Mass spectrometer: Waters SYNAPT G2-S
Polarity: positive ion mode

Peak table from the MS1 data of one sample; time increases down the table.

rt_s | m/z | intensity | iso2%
973 | 594.2710 | 1.7e3 | -
973 | 764.2858 | 1.6e3 | -
973 | 738.2666 | 1.4e3 | -
973 | 624.1669 | 1.3e3 | -
973 | 324.9849 | 1.1e3 | -
973 | 675.2281 | 1.1e3 | -
973 | 775.2175 | 9.3e2 | -
973 | 607.3879 | 9.1e2 | -
973 | 284.0472 | 7.9e2 | -
978 | 495.1614 | 2.0e3 | -
978 | 490.1674 | 1.5e3 | -
978 | 416.0400 | 1.4e3 | -
978 | 779.1529 | 1.1e3 | -
978 | 297.0448 | 1.1e3 | -
978 | 848.2205 | 9.7e2 | -
978 | 513.1330 | 9.5e2 | -
978 | 744.2033 | 9.1e2 | -
978 | 303.1217 | 8.0e2 | -
982 | 494.1862 | 4.0e3 | -
982 | 726.2298 | 2.4e3 | -
982 | 341.0642 | 2.3e3 | -
982 | 607.2862 | 1.4e3 | -
982 | 518.1705 | 1.2e3 | -
982 | 413.1779 | 1.1e3 | -
982 | 725.1553 | 1.0e3 | -
982 | 267.9984 | 1.0e3 | -
982 | 325.1269 | 9.2e2 | -
982 | 335.2928 | 8.5e2 | -
982 | 317.1372 | 6.1e2 | -
985 | 310.1999 | 4.0e3 | -
985 | 726.2189 | 1.5e3 | -
985 | 209.1739 | 1.2e3 | -
985 | 537.2080 | 1.2e3 | -
985 | 561.1939 | 9.9e2 | -
985 | 206.1173 | 9.5e2 | -
985 | 796.7305 | 9.5e2 | -
990 | 194.0526 | 3.4e3 | -
990 | 593.2708 | 3.0e3 | -
990 | 747.2598 | 2.8e3 | -
990 | 661.1213 | 2.3e3 | -
